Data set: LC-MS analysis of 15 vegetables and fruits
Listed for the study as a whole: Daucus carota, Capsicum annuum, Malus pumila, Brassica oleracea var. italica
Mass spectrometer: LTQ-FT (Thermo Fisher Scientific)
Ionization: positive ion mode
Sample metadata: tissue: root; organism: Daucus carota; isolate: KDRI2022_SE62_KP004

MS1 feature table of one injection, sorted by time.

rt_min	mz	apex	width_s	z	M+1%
95.78	680.480	4.3e4	257	-	-
95.78	509.339	3.4e4	18	-	-
95.78	261.185	3.1e4	27	-	-
95.78	748.641	2.9e4	37	-	-
95.78	747.085	2.9e4	41	-	-
95.78	674.481	2.6e4	37	-	-
95.78	964.824	2.5e4	27	-	-
95.78	899.661	2.4e4	23	-	-
95.78	641.566	1.4e4	88	-	-
95.78	670.706	1.3e4	54	-	-
95.91	708.510	1.1e4	127	-	-
95.99	664.457	2.3e4	344	-	-
96.15	962.238	1.1e4	133	-	-
96.15	352.303	7.0e3	106	-	-
96.15	611.596	6.0e3	29	-	-
96.22	951.843	5.3e3	32	-	-
96.29	952.682	9.7e3	18	-	-
96.29	514.245	7.3e3	15	-	-
96.29	546.594	6.1e3	86	-	-
96.40	1072.315	8.0e3	52	-	-
96.40	408.223	3.9e3	32	-	-
96.45	512.280	5.6e3	22	-	-
96.45	346.286	4.4e3	45	-	-
96.45	468.275	3.1e3	40	-	-
96.52	484.400	4.8e3	34	-	-
96.57	908.655	1.4e4	30	-	-
96.57	681.485	1.3e4	152	-	-
96.57	671.556	9.1e3	21	-	-
96.57	637.538	4.6e3	136	-	-
96.57	484.405	4.4e3	39	-	-
96.63	694.497	2.0e4	336	-	-
96.63	614.738	1.9e4	147	-	-
96.63	1073.313	9.3e3	84	1	75
96.63	391.285	7.3e3	59	-	-
96.63	426.236	5.1e3	40	-	-
96.63	953.858	4.4e3	24	-	-
96.69	279.232	6.0e3	68	-	-
96.69	490.334	4.7e3	17	-	-
96.74	665.469	5.0e3	16	-	-
96.74	685.211	4.5e3	43	-	-
96.74	355.306	4.3e3	34	-	-
96.74	528.308	4.0e3	30	-	-
96.74	394.298	1.9e3	33	-	-
96.79	484.275	5.9e3	44	-	-
96.79	454.266	4.7e3	26	-	-
96.79	429.207	3.6e3	19	-	-
96.79	204.087	3.1e3	36	-	-
96.85	394.244	2.7e3	58	-	-
96.90	673.218	2.2e4	55	-	-
96.90	695.504	8.3e3	32	-	-
96.90	1122.353	6.7e3	33	-	-
96.99	864.626	2.3e4	23	1	52
96.99	359.261	1.2e4	119	-	-
96.99	504.306	6.9e3	33	-	-
96.99	323.240	4.4e3	50	-	-
96.99	414.232	4.3e3	63	-	-
97.05	233.153	3.8e4	20	1	17
97.05	959.674	8.4e3	70	-	-
97.05	299.258	7.5e3	33	-	-
97.05	528.297	4.2e3	39	-	-
97.12	464.301	7.2e4	20	1	26
97.12	517.327	5.0e4	23	1	33
97.12	478.317	4.2e4	23	1	25
97.12	333.206	3.4e4	23	1	27
97.12	471.215	3.3e4	20	-	-
97.12	455.241	3.1e4	23	1	33
97.12	503.311	2.2e4	23	1	36
97.12	484.271	5.7e3	44	-	-
97.18	1072.297	8.8e3	36	-	-
97.18	708.506	8.5e3	27	-	-
97.23	410.239	4.8e3	71	-	-
97.29	921.256	5.8e3	48	-	-
97.29	512.282	5.4e3	26	-	-
97.29	325.255	5.2e3	48	-	-
97.29	281.247	4.6e3	76	-	-
97.29	889.234	4.3e3	30	-	-
97.40	820.598	2.6e4	26	1	54
97.40	669.600	5.3e3	26	-	-
97.45	613.740	1.4e4	16	-	-
97.45	644.493	7.9e3	70	-	-
97.45	426.231	3.9e3	23	-	-
97.50	328.227	5.5e4	20	1	25
97.50	245.190	1.8e4	23	-	-
97.50	287.200	1.6e4	20	-	-
97.50	695.497	1.0e4	269	-	-
97.50	670.709	7.7e3	96	-	-
97.50	490.335	5.6e3	39	-	-
97.50	749.424	5.3e3	27	-	-
97.56	531.381	1.1e4	20	-	-
97.56	424.251	4.4e3	34	-	-
97.56	391.281	3.8e3	34	-	-
97.56	436.252	3.8e3	38	-	-
97.62	1075.301	6.5e3	80	-	-
97.62	709.517	5.1e3	30	-	-
97.62	426.236	3.4e3	35	-	-
97.67	790.583	6.2e3	32	-	-
97.67	447.215	5.4e3	17	-	-
97.67	468.278	4.0e3	62	-	-
97.67	299.259	3.1e3	14	-	-
97.67	204.087	2.8e3	27	-	-
